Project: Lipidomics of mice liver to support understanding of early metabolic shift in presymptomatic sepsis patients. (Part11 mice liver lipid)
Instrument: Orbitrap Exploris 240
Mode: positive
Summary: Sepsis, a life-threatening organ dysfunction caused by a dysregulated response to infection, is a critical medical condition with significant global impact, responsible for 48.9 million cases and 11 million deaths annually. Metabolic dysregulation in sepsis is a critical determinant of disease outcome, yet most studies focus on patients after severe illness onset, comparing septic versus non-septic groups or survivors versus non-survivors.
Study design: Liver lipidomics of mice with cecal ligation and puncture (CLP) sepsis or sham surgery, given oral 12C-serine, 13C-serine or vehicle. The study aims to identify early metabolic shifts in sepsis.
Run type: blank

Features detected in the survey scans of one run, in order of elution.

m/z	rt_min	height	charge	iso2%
789.078	17.41	6.7e4	-	-
1101.314	17.41	6.6e4	-	-
746.046	17.41	5.5e4	-	-
779.577	17.42	8.9e4	-	-
825.605	17.42	5.7e4	-	-
1008.732	17.42	5.6e4	-	-
895.334	17.43	8.2e4	-	-
847.619	17.43	6.3e4	-	-
956.708	17.43	5.6e4	-	-
908.863	17.44	2.9e5	1	-
913.820	17.44	2.0e5	1	-
964.926	17.44	1.9e5	1	-
936.894	17.44	8.2e4	-	-
898.668	17.44	8.1e4	-	-
814.597	17.44	7.3e4	-	-
646.738	17.44	5.9e4	-	-
832.505	17.45	8.4e4	-	-
929.792	17.45	7.8e4	1	-
585.443	17.45	7.2e4	-	-
777.234	17.45	5.9e4	-	-
934.880	17.45	5.4e4	-	-
521.830	17.46	7.0e4	-	-
719.538	17.46	5.3e4	-	-
617.385	17.48	5.8e4	-	-
951.912	17.48	5.4e4	-	-
1043.772	17.49	8.8e4	-	-
469.295	17.50	6.9e4	-	-
1080.795	17.50	5.5e4	-	-
855.970	17.51	5.4e4	-	-
922.880	17.52	1.1e5	1	-
820.602	17.52	8.0e4	1	-
714.528	17.53	1.0e5	-	-
788.580	17.53	1.0e5	-	-
865.528	17.53	5.7e4	-	-
695.520	17.53	5.5e4	-	-
498.452	17.53	5.4e4	-	-
796.582	17.54	8.6e4	-	-
738.043	17.54	7.4e4	-	-
767.562	17.54	7.4e4	1	-
927.835	17.54	7.2e4	-	-
674.504	17.54	7.0e4	-	-
784.574	17.55	6.7e4	-	-
322.210	17.55	5.6e4	-	-
372.184	17.55	5.5e4	-	-
978.942	17.56	8.6e4	-	-
753.561	17.56	8.2e4	-	-
965.714	17.56	7.0e4	-	-
933.693	17.56	6.7e4	-	-
614.409	17.56	6.2e4	-	-
551.345	17.56	5.3e4	-	-
557.348	17.57	7.0e4	-	-
763.562	17.57	6.9e4	-	-
765.226	17.57	6.6e4	-	-
875.318	17.57	6.1e4	-	-
794.582	17.57	5.7e4	-	-
463.131	17.57	5.6e4	-	-
876.639	17.58	7.3e4	-	-
953.041	17.58	6.0e4	-	-
670.242	17.60	6.0e4	-	-
631.393	17.60	5.8e4	-	-
792.336	17.60	5.4e4	-	-
1101.314	17.61	7.6e4	-	-
811.604	17.61	6.7e4	-	-
837.620	17.61	6.6e4	-	-
685.205	17.61	6.5e4	-	-
793.579	17.61	6.2e4	-	-
876.532	17.62	7.0e4	-	-
835.618	17.63	8.6e4	-	-
775.565	17.63	7.5e4	-	-
743.545	17.63	7.1e4	-	-
775.691	17.64	6.6e4	-	-
226.159	17.64	6.1e4	-	-
956.709	17.64	5.8e4	-	-
803.590	17.65	9.3e4	-	-
675.508	17.65	6.6e4	-	-
543.842	17.65	6.4e4	-	-
914.679	17.65	6.0e4	-	-
964.926	17.65	5.6e4	-	-
992.959	17.66	1.1e5	1	-
936.894	17.67	1.6e5	1	-
941.852	17.67	9.2e4	1	-
825.604	17.67	5.6e4	-	-
607.960	17.67	5.5e4	-	-
775.067	17.67	5.4e4	-	-
818.593	17.68	7.6e4	-	-
261.131	17.68	5.4e4	-	-
746.560	17.69	7.1e4	-	-
682.516	17.69	7.0e4	-	-
875.986	17.69	6.0e4	-	-
765.061	17.69	5.5e4	-	-
731.036	17.71	8.5e4	-	-
757.555	17.71	7.6e4	-	-
821.604	17.71	5.9e4	-	-
983.716	17.71	5.7e4	-	-
469.296	17.71	5.7e4	-	-
691.506	17.72	7.7e4	-	-
894.663	17.72	6.9e4	-	-
1024.621	17.72	6.0e4	-	-
710.520	17.73	7.7e4	-	-
784.574	17.73	6.8e4	-	-
327.008	17.73	6.1e4	-	-
767.065	17.74	5.6e4	-	-
688.520	17.75	7.9e4	-	-
991.735	17.75	7.6e4	-	-
768.565	17.75	7.4e4	-	-
955.867	17.75	6.1e4	-	-
755.221	17.75	6.0e4	-	-
1100.813	17.75	5.9e4	1	-
834.613	17.75	5.8e4	-	-
891.646	17.75	5.4e4	-	-
950.911	17.76	1.1e5	1	-
1006.974	17.76	9.0e4	1	-
760.550	17.76	7.2e4	-	-
573.855	17.77	5.9e4	-	-
798.926	17.78	5.9e4	-	-
876.638	17.79	6.4e4	-	-
673.495	17.79	6.0e4	-	-
1076.763	17.80	6.4e4	-	-
818.595	17.83	1.0e5	-	-
1042.770	17.83	8.3e4	-	-
728.659	17.83	5.7e4	-	-
748.050	17.83	5.7e4	-	-
674.504	17.83	5.6e4	-	-
560.871	17.83	5.6e4	-	-
815.597	17.84	8.2e4	-	-
847.618	17.84	8.1e4	-	-
914.680	17.84	6.8e4	-	-
535.335	17.84	5.9e4	-	-
477.302	17.84	5.7e4	-	-
775.689	17.85	7.8e4	-	-
743.546	17.85	7.3e4	-	-
608.385	17.85	6.6e4	-	-
474.380	17.85	6.0e4	-	-
658.478	17.85	6.0e4	-	-
469.296	17.86	5.8e4	-	-
549.918	17.87	6.9e4	-	-
965.714	17.87	6.1e4	-	-
565.567	17.87	6.0e4	-	-
834.616	17.87	5.9e4	-	-
964.926	17.88	8.7e4	1	-
301.148	17.88	6.5e4	-	-
1008.735	17.89	8.8e4	-	-
894.663	17.89	7.5e4	-	-
793.581	17.89	7.5e4	-	-
1020.989	17.89	6.5e4	-	-
777.236	17.89	6.4e4	-	-
757.889	17.89	6.3e4	-	-
875.986	17.90	8.6e4	-	-
833.608	17.90	8.4e4	-	-
746.559	17.90	6.7e4	-	-
956.709	17.91	6.5e4	-	-
983.714	17.91	6.4e4	-	-
1130.335	17.91	6.0e4	-	-
585.109	17.91	5.9e4	-	-
735.537	17.92	7.5e4	-	-
726.533	17.92	6.6e4	-	-
762.821	17.92	5.4e4	-	-
301.142	17.94	8.5e4	-	-
806.592	17.94	8.4e4	-	-
753.566	17.94	7.8e4	-	-
699.515	17.94	6.9e4	-	-
978.943	17.94	6.6e4	-	-
796.085	17.94	5.6e4	-	-
808.593	17.94	5.4e4	-	-
492.405	17.95	7.3e4	-	-
447.283	17.95	5.4e4	-	-
785.580	17.96	7.8e4	-	-
835.618	17.96	7.3e4	-	-
695.523	17.96	6.4e4	-	-
719.535	17.96	5.6e4	-	-
728.535	17.97	9.2e4	-	-
1048.803	17.97	6.9e4	-	-
682.515	17.97	6.5e4	-	-
579.362	17.97	5.8e4	-	-
718.532	17.98	7.5e4	-	-
769.564	17.98	7.3e4	-	-
565.855	17.98	7.1e4	-	-
1043.773	17.98	6.2e4	-	-
953.041	17.98	6.1e4	-	-
587.868	17.98	5.3e4	-	-
796.581	17.99	6.9e4	-	-
477.302	17.99	6.7e4	-	-
735.875	17.99	6.0e4	-	-
981.596	17.99	5.9e4	-	-
656.494	17.99	5.5e4	-	-
464.431	18.00	6.3e4	-	-
972.722	18.00	6.2e4	-	-
849.628	18.00	5.9e4	-	-
705.521	18.00	5.8e4	-	-
551.848	18.00	5.4e4	-	-
934.028	18.00	5.4e4	-	-
869.647	18.01	8.7e4	-	-
779.579	18.01	7.7e4	-	-
755.220	18.01	7.0e4	-	-
825.603	18.01	5.4e4	-	-
1010.748	18.03	7.2e4	-	-
837.620	18.03	6.0e4	-	-
534.283	18.03	5.4e4	-	-
716.520	18.05	1.5e5	-	-
659.481	18.05	7.3e4	-	-
491.309	18.05	6.0e4	-	-
767.064	18.06	8.8e4	-	-
321.264	18.06	7.2e4	-	-
834.613	18.06	6.6e4	-	-
911.665	18.06	6.2e4	-	-
576.535	18.06	5.9e4	-	-
710.521	18.07	7.1e4	-	-
573.359	18.07	6.5e4	-	-
1014.754	18.07	5.7e4	-	-
992.960	18.07	5.5e4	-	-
876.640	18.08	6.1e4	-	-
803.590	18.09	9.0e4	-	-
741.546	18.09	7.0e4	-	-
469.296	18.09	6.0e4	-	-
772.568	18.10	1.1e5	-	-
711.398	18.10	8.3e4	-	-
596.223	18.10	8.0e4	-	-
559.425	18.10	6.0e4	-	-
1071.793	18.10	5.4e4	-	-
811.605	18.11	1.2e5	-	-
1008.729	18.11	6.2e4	-	-
1159.356	18.11	6.1e4	-	-
672.527	18.11	5.5e4	-	-
817.276	18.12	8.9e4	-	-
799.588	18.12	7.5e4	-	-
875.319	18.12	7.0e4	-	-
895.334	18.13	8.0e4	-	-
794.582	18.13	7.4e4	-	-
764.895	18.13	7.0e4	-	-
848.627	18.13	7.0e4	-	-
1034.823	18.13	6.5e4	-	-
541.450	18.13	5.7e4	-	-
714.525	18.13	5.7e4	-	-
898.667	18.14	7.3e4	-	-
301.148	18.14	6.4e4	-	-
784.576	18.16	6.4e4	-	-
796.582	18.16	5.8e4	-	-
864.634	18.17	5.6e4	-	-
700.519	18.18	6.4e4	-	-
673.494	18.18	5.4e4	-	-
760.550	18.19	8.7e4	-	-
801.587	18.19	8.5e4	-	-
934.682	18.19	5.8e4	-	-
487.393	18.20	1.0e5	-	-
914.347	18.20	1.0e5	-	-
894.999	18.20	9.4e4	-	-
965.715	18.20	6.5e4	-	-
914.679	18.20	5.5e4	-	-
1024.621	18.21	5.9e4	-	-
795.583	18.22	5.8e4	-	-
725.532	18.22	5.6e4	-	-
855.971	18.23	7.4e4	-	-
478.844	18.23	6.2e4	-	-
837.620	18.23	6.0e4	-	-
833.605	18.23	5.9e4	-	-
760.057	18.23	5.7e4	-	-
413.266	18.23	5.3e4	-	-
749.549	18.24	1.0e5	-	-
585.109	18.24	6.3e4	-	-
956.708	18.27	9.3e4	-	-
1043.773	18.27	6.5e4	-	-
755.222	18.28	8.7e4	-	-
513.322	18.28	7.2e4	-	-
794.082	18.28	6.1e4	-	-
850.131	18.28	5.6e4	-	-
682.514	18.29	9.1e4	-	-
769.564	18.29	7.6e4	-	-
1101.314	18.29	6.1e4	-	-
477.302	18.29	5.5e4	-	-
704.515	18.30	1.5e5	-	-
726.532	18.30	8.1e4	-	-
692.836	18.30	7.7e4	-	-
991.735	18.30	7.5e4	-	-
784.573	18.30	7.3e4	-	-
346.881	18.31	5.5e4	-	-
1090.740	18.32	8.8e4	-	-
993.741	18.32	6.4e4	-	-
557.445	18.32	6.2e4	-	-
732.447	18.32	5.9e4	-	-
573.441	18.32	5.4e4	-	-
638.656	18.33	9.1e4	-	-
894.664	18.33	7.3e4	-	-
875.317	18.33	6.4e4	-	-
793.581	18.33	5.6e4	-	-
848.627	18.33	5.6e4	-	-
794.581	18.34	6.9e4	-	-
876.531	18.34	5.9e4	-	-
579.362	18.34	5.8e4	-	-
779.579	18.35	7.5e4	-	-
755.552	18.36	8.1e4	-	-
876.639	18.36	5.9e4	-	-
806.591	18.38	6.8e4	-	-
521.829	18.38	6.8e4	-	-
631.393	18.38	6.4e4	2	-
734.526	18.39	5.8e4	-	-
795.582	18.39	5.8e4	-	-
914.677	18.40	1.0e5	-	-
743.546	18.40	9.1e4	-	-
757.558	18.40	8.9e4	-	-
760.228	18.40	8.6e4	-	-
927.689	18.40	7.9e4	-	-
587.868	18.40	6.1e4	-	-
724.043	18.41	1.5e5	-	-
718.530	18.41	1.0e5	-	-
770.063	18.41	6.5e4	-	-
466.374	18.41	5.4e4	-	-
780.573	18.42	6.2e4	-	-
748.051	18.42	6.0e4	-	-
792.576	18.43	7.3e4	-	-
445.346	18.43	6.0e4	-	-
799.587	18.43	5.7e4	-	-
803.589	18.44	1.1e5	-	-
672.491	18.44	8.1e4	-	-
728.535	18.44	7.4e4	-	-
614.449	18.44	6.4e4	-	-
788.680	18.44	6.2e4	-	-
1072.794	18.44	6.0e4	-	-
1043.771	18.44	5.8e4	-	-
788.578	18.44	5.7e4	-	-
478.844	18.44	5.7e4	-	-
212.143	18.44	5.5e4	-	-
1076.763	18.45	6.6e4	-	-
305.303	18.45	6.2e4	-	-
491.309	18.45	6.1e4	-	-
775.064	18.45	6.0e4	-	-
765.226	18.45	5.8e4	-	-
809.594	18.46	7.5e4	-	-
690.269	18.46	7.4e4	-	-
891.649	18.46	6.2e4	-	-
953.042	18.46	6.1e4	-	-
704.779	18.46	6.1e4	-	-
1034.823	18.46	5.4e4	-	-
653.407	18.46	5.3e4	-	-
764.574	18.47	1.6e5	-	-
777.234	18.47	9.3e4	-	-
834.616	18.47	7.2e4	-	-
543.842	18.47	7.2e4	-	-
835.617	18.47	6.3e4	-	-
529.414	18.47	5.6e4	-	-
728.659	18.47	5.6e4	-	-
609.881	18.47	5.4e4	-	-
783.575	18.48	8.4e4	-	-
759.672	18.48	8.4e4	-	-
796.582	18.48	7.8e4	-	-
439.382	18.48	5.9e4	-	-
767.063	18.49	8.0e4	2	-
757.557	18.49	7.5e4	-	-
740.882	18.49	7.3e4	-	-
436.400	18.49	6.6e4	-	-
847.618	18.49	6.6e4	-	-
608.385	18.49	6.2e4	-	-
675.758	18.51	5.4e4	-	-
953.376	18.51	5.3e4	-	-
584.438	18.53	7.3e4	-	-
559.425	18.53	5.7e4	-	-
459.362	18.54	1.4e5	-	-
1130.335	18.54	9.0e4	-	-
792.573	18.54	7.6e4	-	-
795.583	18.54	7.2e4	-	-
1043.772	18.54	6.7e4	-	-
646.738	18.54	5.4e4	-	-
753.560	18.55	1.1e5	-	-
534.283	18.55	6.9e4	-	-
499.815	18.55	6.4e4	-	-
585.477	18.55	5.3e4	-	-
775.564	18.56	8.6e4	-	-
717.441	18.56	7.2e4	-	-
607.959	18.56	5.6e4	-	-
1010.742	18.56	5.6e4	-	-
898.667	18.57	8.3e4	-	-
769.563	18.57	8.0e4	-	-
757.888	18.57	6.4e4	-	-
279.159	18.57	6.2e4	-	-
557.348	18.57	5.9e4	-	-
585.109	18.58	9.1e4	-	-
705.520	18.58	7.2e4	-	-
754.551	18.58	6.9e4	-	-
654.332	18.59	9.8e4	-	-
760.224	18.59	9.3e4	-	-
757.556	18.60	9.8e4	-	-
710.521	18.60	7.6e4	-	-
914.677	18.60	7.0e4	-	-
551.346	18.60	6.6e4	-	-
673.494	18.60	6.5e4	-	-
836.624	18.61	1.0e5	-	-
774.897	18.61	6.7e4	-	-
725.530	18.61	6.2e4	-	-
662.498	18.63	1.2e5	-	-
762.562	18.63	1.1e5	-	-
755.553	18.63	9.4e4	-	-
663.166	18.63	7.7e4	-	-
760.056	18.63	6.6e4	-	-
972.388	18.63	6.1e4	-	-
300.202	18.63	5.4e4	-	-
624.138	18.65	1.3e5	-	-
780.571	18.65	6.3e4	-	-
710.395	18.66	1.8e5	-	-
820.602	18.66	7.1e4	-	-
983.715	18.66	5.6e4	-	-
856.304	18.67	1.1e5	-	-
